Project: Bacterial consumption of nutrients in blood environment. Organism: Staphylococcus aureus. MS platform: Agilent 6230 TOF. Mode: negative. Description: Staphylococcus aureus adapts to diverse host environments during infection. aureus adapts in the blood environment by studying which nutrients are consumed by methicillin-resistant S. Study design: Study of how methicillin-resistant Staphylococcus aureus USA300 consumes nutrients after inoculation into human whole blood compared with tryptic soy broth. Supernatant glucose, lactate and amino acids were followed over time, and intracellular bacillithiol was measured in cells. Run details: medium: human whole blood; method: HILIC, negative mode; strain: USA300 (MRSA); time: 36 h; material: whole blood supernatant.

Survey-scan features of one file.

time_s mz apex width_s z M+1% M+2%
150 531.113 7.3e3 23 - - -
151 307.008 3.6e4 47 - - -
151 294.927 3.4e4 30 - - -
151 473.121 2.9e4 30 1 34 -
151 212.956 2.9e4 12 - - -
151 298.024 2.8e4 33 - - -
151 254.914 2.7e4 62 - - -
151 254.982 2.6e4 40 - - -
151 522.307 2.5e4 6 - - -
151 535.226 2.2e4 15 - - -
151 477.227 2.1e4 11 - - -
151 757.485 2.0e4 23 1 58 -
151 517.196 2.0e4 15 1 40 -
151 1011.652 1.9e4 25 1 76 39
151 549.113 1.9e4 22 - - -
151 192.953 1.9e4 16 - - -
151 493.194 1.8e4 6 - - -
151 565.122 1.8e4 22 1 40 -
151 502.157 1.8e4 21 - - -
151 318.889 1.8e4 20 - - -
151 111.006 1.7e4 32 - - -
151 559.178 1.6e4 19 - - -
151 407.135 1.5e4 26 - - -
151 799.530 1.5e4 23 - - -
151 497.189 1.4e4 39 - - -
151 180.032 1.4e4 22 - - -
151 426.163 1.4e4 45 - - -
151 318.080 1.3e4 19 - - -
151 238.981 1.3e4 39 - - -
151 1026.672 1.3e4 78 - - -
151 278.021 1.2e4 9 - - -
151 219.960 1.2e4 10 - - -
151 772.223 1.2e4 9 - - -
151 516.197 1.2e4 16 - - -
151 667.318 1.1e4 16 - - -
151 114.934 1.1e4 14 - - -
151 88.987 1.0e4 14 - - -
151 496.187 1.0e4 33 - - -
151 316.899 9.9e3 33 - - -
151 491.125 9.7e3 22 - - -
151 309.162 9.3e3 36 - - -
151 418.093 8.9e3 9 - - -
151 627.086 8.6e3 38 - - -
151 354.885 8.1e3 50 - - -
151 435.162 7.4e3 23 - - -
151 235.994 7.3e3 9 - - -
151 545.256 6.9e3 6 - - -
152 453.108 3.7e4 13 - - -
152 576.268 3.1e4 12 1 34 -
152 250.972 3.0e4 29 - - -
152 239.952 2.8e4 11 - - -
152 352.890 2.6e4 27 - - -
152 334.885 2.1e4 26 - - -
152 152.992 2.1e4 31 - - -
152 393.106 1.9e4 19 - - -
152 252.999 1.8e4 21 - - -
152 507.120 1.6e4 17 - - -
152 610.799 1.6e4 17 - - -
152 149.009 1.5e4 33 - - -
152 110.976 1.4e4 32 - - -
152 317.024 1.4e4 11 - - -
152 396.006 1.3e4 22 - - -
152 381.112 1.2e4 20 - - -
152 208.953 1.0e4 19 - - -
152 414.876 9.9e3 26 - - -
152 581.120 9.5e3 24 - - -
152 378.908 9.5e3 16 - - -
152 681.327 9.3e3 12 - - -
152 892.181 8.8e3 9 - - -
152 531.228 8.7e3 30 - - -
152 583.114 8.5e3 17 - - -
152 479.288 8.3e3 7 - - -
152 241.943 8.0e3 10 - - -
152 126.986 7.5e3 14 - - -
152 674.251 7.3e3 8 - - -
152 248.030 7.1e3 6 - - -
152 573.063 6.6e3 8 - - -
152 561.163 6.6e3 16 - - -
152 539.226 6.5e3 14 - - -
152 636.059 6.4e3 67 - - -
153 512.824 3.4e4 18 - - -
153 289.000 2.6e4 16 - - -
153 467.153 2.0e4 40 - - -
153 479.165 1.8e4 18 - - -
153 265.145 1.7e4 35 - - -
153 509.198 1.5e4 22 - - -
153 421.141 1.2e4 19 - - -
153 736.339 1.2e4 22 1 52 -
153 309.000 1.2e4 34 - - -
153 171.060 1.2e4 11 - - -
153 533.114 1.1e4 28 - - -
153 533.210 1.0e4 24 - - -
153 432.857 1.0e4 23 - - -
153 327.006 9.8e3 8 - - -
153 223.030 9.7e3 15 - - -
153 621.239 9.1e3 14 - - -
153 330.953 8.3e3 15 - - -
153 750.355 8.1e3 21 - - -
153 463.212 7.9e3 9 - - -
153 568.268 7.3e3 10 - - -
153 219.052 7.2e3 8 - - -
153 300.902 6.9e3 8 - - -
153 613.084 6.5e3 14 - - -
154 304.990 3.3e4 29 - - -
154 495.185 3.2e4 40 - - -
154 721.320 2.3e4 23 1 43 -
154 475.110 2.2e4 22 - - -
154 515.164 2.1e4 33 - - -
154 222.963 1.8e4 35 - - -
154 504.160 1.6e4 25 - - -
154 451.178 1.5e4 28 - - -
154 544.263 1.5e4 14 - - -
154 573.195 1.5e4 6 - - -
154 299.150 1.4e4 61 - - -
154 537.082 1.4e4 19 - - -
154 401.123 9.9e3 4 - - -
154 763.368 9.6e3 18 - - -
154 353.207 9.5e3 16 - - -
154 550.111 9.0e3 23 - - -
154 800.533 8.6e3 25 - - -
154 753.234 8.6e3 11 - - -
154 416.862 8.5e3 14 - - -
154 458.119 7.7e3 19 - - -
154 997.642 7.6e3 27 1 82 -
154 529.121 6.4e3 7 - - -
155 574.251 2.3e4 8 - - -
155 160.968 2.1e4 49 - - -
155 635.056 1.7e4 75 - - -
155 567.108 1.5e4 21 - - -
155 341.007 1.4e4 34 - - -
155 476.271 1.2e4 9 - - -
155 773.505 1.1e4 23 - - -
155 428.858 1.0e4 43 - - -
155 465.175 9.9e3 10 - - -
155 579.135 8.3e3 18 - - -
155 537.220 8.3e3 15 - - -
155 257.986 7.9e3 10 - - -
156 635.167 1.9e4 16 - - -
156 363.121 1.7e4 24 - - -
156 1025.669 1.5e4 29 - - -
156 243.021 1.0e4 17 - - -
156 514.843 8.3e3 10 - - -
156 316.016 8.1e3 11 - - -
156 866.165 7.4e3 8 - - -
156 259.956 6.9e3 10 - - -
157 550.253 3.7e4 12 1 44 -
157 728.793 3.5e4 30 - - -
157 735.335 2.8e4 21 - - -
157 452.276 1.8e4 12 1 39 -
157 733.145 1.2e4 14 - - -
157 526.832 1.2e4 29 - - -
157 278.017 9.9e3 7 - - -
157 642.254 9.0e3 19 - - -
157 648.234 8.9e3 9 - - -
157 569.100 8.9e3 21 - - -
158 505.217 1.4e4 7 - - -
158 252.912 1.2e4 15 - - -
158 668.801 1.2e4 19 - - -
158 707.305 1.2e4 20 - - -
158 620.260 1.1e4 14 - - -
158 746.208 1.1e4 9 - - -
158 632.804 7.4e3 32 - - -
159 848.751 2.1e4 33 - - -
159 749.351 1.9e4 23 - - -
159 619.826 9.3e3 26 - - -
159 362.950 8.8e3 9 - - -
159 530.223 7.5e3 23 - - -
159 744.768 6.3e3 16 - - -
160 646.790 1.4e4 36 - - -
160 679.807 1.1e4 26 - - -
160 208.953 1.1e4 18 - - -
160 788.764 9.2e3 28 - - -
160 195.939 8.6e3 18 - - -
160 465.169 8.4e3 9 - - -
160 251.054 6.5e3 5 - - -
161 302.012 2.2e4 51 - - -
161 739.785 9.7e3 27 - - -
161 295.003 8.8e3 9 - - -
161 326.999 8.7e3 11 - - -
161 183.000 8.0e3 8 - - -
161 511.940 7.8e3 12 - - -
161 946.728 7.5e3 27 - - -
161 237.060 6.7e3 6 - - -
162 493.179 1.5e4 13 - - -
162 516.202 1.1e4 12 - - -
162 475.197 7.9e3 7 - - -
162 1155.359 6.7e3 16 - - -
163 204.982 1.1e4 15 - - -
163 548.815 9.0e3 50 - - -
163 463.231 6.5e3 6 - - -
164 136.876 1.6e4 15 - - -
164 483.161 1.4e4 5 - - -
164 294.998 8.5e3 8 - - -
166 1021.677 1.2e4 13 - - -
166 187.026 1.0e4 7 - - -
166 116.959 8.4e3 10 - - -
166 1053.871 7.4e3 119 - - -
166 174.975 6.8e3 23 - - -
166 218.967 6.4e3 19 - - -
167 225.008 7.0e3 5 - - -
